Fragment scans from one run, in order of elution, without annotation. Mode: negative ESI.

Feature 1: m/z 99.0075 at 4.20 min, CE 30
99.0078:107 71.0126:999 53.0021:48

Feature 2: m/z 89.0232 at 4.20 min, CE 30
89.0232:999 86.0383:17 71.0125:59 60.9917:31 59.0127:72

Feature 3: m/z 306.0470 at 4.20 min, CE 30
138.0548:24 114.0186:281 87.0075:999

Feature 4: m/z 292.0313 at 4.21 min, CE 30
214.0052:46 100.0029:739 72.9918:999

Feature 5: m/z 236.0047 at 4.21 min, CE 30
142.9977:104 61.9871:999

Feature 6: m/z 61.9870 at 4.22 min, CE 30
61.9870:999

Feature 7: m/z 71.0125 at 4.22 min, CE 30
71.0126:999 68.9970:37 53.0020:110

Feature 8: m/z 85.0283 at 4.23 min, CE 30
85.0282:379 65.1276:62 63.6995:68 57.0334:435 55.0176:999 51.3631:69

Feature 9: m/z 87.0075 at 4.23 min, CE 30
87.0076:999 84.1575:23 77.5634:20 73.5861:20 72.9918:89 59.0126:40 58.3628:18

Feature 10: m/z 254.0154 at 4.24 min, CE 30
61.9870:999

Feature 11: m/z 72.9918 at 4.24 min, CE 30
72.9918:999 63.0285:14 50.8604:15

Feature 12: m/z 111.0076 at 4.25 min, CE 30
111.0075:178 83.0126:999 55.0176:304

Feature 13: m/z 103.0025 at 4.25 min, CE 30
103.0027:46 59.0125:999

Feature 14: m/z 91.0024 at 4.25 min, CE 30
79.9422:999 73.3832:851 60.3853:794 53.6350:801

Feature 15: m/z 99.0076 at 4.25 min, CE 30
99.0076:101 71.0126:999 53.0020:45

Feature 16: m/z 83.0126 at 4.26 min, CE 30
83.0126:999 71.0126:58 55.0176:802

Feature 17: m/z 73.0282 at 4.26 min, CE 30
73.0281:187 73.0168:80 72.9918:999

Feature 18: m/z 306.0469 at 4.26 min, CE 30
138.0553:35 114.0186:363 87.0076:999

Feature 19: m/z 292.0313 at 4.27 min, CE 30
100.0028:646 72.9918:999

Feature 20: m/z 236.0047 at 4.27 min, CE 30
142.9976:108 61.9871:999

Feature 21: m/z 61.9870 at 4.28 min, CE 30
61.9870:999

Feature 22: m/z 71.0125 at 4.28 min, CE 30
71.0125:999 68.9968:42 53.0020:115

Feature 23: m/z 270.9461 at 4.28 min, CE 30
270.9461:22 78.9176:999

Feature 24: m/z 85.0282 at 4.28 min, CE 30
85.0282:434 70.0279:81 61.9817:62 57.0333:649 55.0176:999

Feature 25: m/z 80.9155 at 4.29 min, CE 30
80.9156:999

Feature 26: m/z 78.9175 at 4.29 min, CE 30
78.9176:999

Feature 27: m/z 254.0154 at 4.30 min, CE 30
61.9870:999

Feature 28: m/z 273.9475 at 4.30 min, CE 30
273.9476:23 80.9156:999

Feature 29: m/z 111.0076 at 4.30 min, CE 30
111.0077:159 83.0126:999 55.0176:308

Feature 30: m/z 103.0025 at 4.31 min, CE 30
103.0027:71 59.0125:999

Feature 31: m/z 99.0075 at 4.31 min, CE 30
99.0076:112 71.0126:999 53.0020:53

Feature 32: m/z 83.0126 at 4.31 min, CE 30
83.0126:999 71.0125:79 55.0176:830

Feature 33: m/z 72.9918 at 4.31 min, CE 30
72.9918:999 52.7034:14 51.1931:14

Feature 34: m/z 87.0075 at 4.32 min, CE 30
87.0076:999 72.9918:85 59.9367:22 59.0126:35

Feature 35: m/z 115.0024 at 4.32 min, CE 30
115.0025:144 95.1039:61 87.0075:999 71.0126:270 59.0125:922

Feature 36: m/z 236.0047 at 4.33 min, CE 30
142.9976:108 61.9870:999

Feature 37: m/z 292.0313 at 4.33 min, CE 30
100.0029:658 80.9156:147 72.9918:999

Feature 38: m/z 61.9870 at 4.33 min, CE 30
61.9870:999

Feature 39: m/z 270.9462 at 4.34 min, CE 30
270.9458:23 78.9176:999

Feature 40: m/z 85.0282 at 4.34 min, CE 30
85.0281:294 79.0334:82 57.0333:652 55.0176:999

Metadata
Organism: Arabidopsis thaliana
Mass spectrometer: Thermo Q Exactive HF hybrid Orbitrap
Material: plant tissue
Method: HILIC amide, negative mode
Dataset: Arabidopsis Nit1 knockout metabolomics
Repository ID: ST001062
